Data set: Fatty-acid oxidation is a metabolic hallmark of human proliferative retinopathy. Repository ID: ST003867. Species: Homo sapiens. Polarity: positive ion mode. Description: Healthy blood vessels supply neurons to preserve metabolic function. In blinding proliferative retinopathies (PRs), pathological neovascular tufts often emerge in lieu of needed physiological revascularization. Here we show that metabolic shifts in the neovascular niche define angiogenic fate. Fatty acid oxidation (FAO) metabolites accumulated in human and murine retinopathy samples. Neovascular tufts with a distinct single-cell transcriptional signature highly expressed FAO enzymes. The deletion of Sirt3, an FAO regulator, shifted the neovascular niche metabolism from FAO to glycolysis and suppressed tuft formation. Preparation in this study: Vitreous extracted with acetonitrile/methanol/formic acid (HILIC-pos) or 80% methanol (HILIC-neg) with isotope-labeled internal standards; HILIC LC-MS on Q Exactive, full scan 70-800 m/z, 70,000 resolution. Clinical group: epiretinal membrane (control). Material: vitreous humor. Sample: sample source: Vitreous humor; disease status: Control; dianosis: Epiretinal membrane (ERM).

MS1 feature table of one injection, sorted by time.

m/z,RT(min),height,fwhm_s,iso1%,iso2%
488.395,1.65,3.1e5,6,38,-
462.147,1.65,2.8e5,5,27,17
356.069,1.65,1.5e5,5,-,-
357.067,1.65,1.2e5,6,-,-
643.293,1.65,1.1e5,4,-,-
523.472,1.65,8.4e4,10,-,-
670.562,1.65,7.3e4,6,46,-
372.100,1.65,9.4e5,4,9,12
355.070,1.65,7.1e5,5,-,-
447.347,1.65,6.6e5,5,29,-
299.062,1.65,1.7e5,6,-,-
537.149,1.65,1.4e5,3,-,-
468.390,1.65,1.2e5,4,-,-
248.059,1.65,9.3e4,6,-,-
394.347,1.65,7.3e4,4,-,-
509.457,1.65,6.9e4,7,-,-
647.422,1.65,6.8e4,4,-,-
554.176,1.66,8.0e5,3,38,26
433.331,1.66,5.4e5,5,26,-
682.363,1.66,4.8e5,4,32,-
70.810,1.66,4.4e5,5,-,-
72.702,1.66,1.7e5,4,-,-
70.922,1.66,1.1e5,3,-,-
275.164,1.66,1.0e5,5,-,-
413.266,1.67,2.4e5,5,28,-
659.287,1.67,1.8e5,5,-,-
70.810,1.67,1.8e5,4,-,-
127.148,1.67,1.1e5,4,-,-
393.207,1.67,1.1e5,3,-,-
502.411,1.67,1.0e5,6,-,-
441.298,1.67,1.0e5,5,-,-
299.079,1.67,8.7e4,4,-,-
479.482,1.67,7.1e4,4,-,-
149.045,1.68,6.0e5,4,-,-
71.086,1.68,3.7e5,5,-,-
371.316,1.68,3.6e5,4,22,-
224.063,1.68,2.3e5,5,-,-
463.131,1.68,2.3e5,4,-,-
409.184,1.68,1.8e5,5,-,-
298.082,1.68,1.6e5,4,-,-
281.051,1.68,1.6e5,6,-,-
385.235,1.68,1.5e5,5,-,-
431.179,1.68,1.5e5,5,-,-
436.342,1.68,1.3e5,4,-,-
405.300,1.68,1.1e5,4,-,-
261.149,1.68,1.1e5,4,-,-
356.280,1.68,1.0e5,5,-,-
322.078,1.68,9.9e4,7,-,-
581.243,1.68,9.7e4,4,-,-
490.374,1.68,9.1e4,3,-,-
297.083,1.69,8.2e5,4,-,-
377.229,1.69,7.8e5,4,20,-
247.133,1.69,6.1e5,4,19,-
531.275,1.69,4.5e5,4,40,-
377.269,1.69,3.9e5,4,23,-
99.117,1.69,3.6e5,5,-,-
190.071,1.69,3.6e5,4,-,-
113.132,1.69,2.1e5,4,-,-
474.379,1.69,1.7e5,6,-,-
167.055,1.69,1.5e5,3,-,-
85.101,1.69,1.5e5,5,-,-
489.313,1.69,1.1e5,4,-,-
427.379,1.69,9.5e4,5,-,-
177.091,1.69,8.9e4,4,-,-
403.233,1.70,4.4e5,4,22,-
473.318,1.70,2.8e5,4,24,-
395.389,1.70,2.7e5,4,-,-
233.190,1.70,1.7e5,16,-,-
459.266,1.70,1.4e5,3,-,-
399.347,1.70,1.3e5,6,-,-
437.436,1.70,1.3e5,5,-,-
448.400,1.70,1.0e5,3,-,-
537.191,1.70,9.6e4,4,-,-
660.338,1.70,9.0e4,3,-,-
688.500,1.70,7.6e4,4,-,-
699.596,1.70,7.5e4,5,-,-
411.384,1.70,7.4e4,6,-,-
383.352,1.70,7.3e4,3,-,-
660.290,1.70,7.2e4,4,-,-
84.064,1.70,7.1e4,78,-,-
420.332,1.71,1.1e6,4,19,-
313.274,1.71,4.3e5,5,20,-
788.288,1.71,4.0e5,4,45,-
329.160,1.71,2.2e5,4,-,-
403.306,1.71,2.1e5,4,-,-
409.201,1.71,1.8e5,5,-,-
423.383,1.71,1.5e5,6,-,-
584.253,1.71,1.4e5,4,-,-
361.222,1.71,1.3e5,5,-,-
204.087,1.71,1.2e5,9,-,-
481.425,1.71,1.0e5,4,-,-
339.326,1.71,9.8e4,5,-,-
465.430,1.71,9.7e4,4,-,-
632.437,1.71,9.4e4,3,-,-
483.368,1.71,9.1e4,4,-,-
259.154,1.71,8.4e4,3,-,-
383.331,1.71,8.3e4,12,-,-
367.357,1.71,7.5e4,3,-,-
405.264,1.71,7.4e4,3,-,-
518.405,1.71,6.9e4,3,-,-
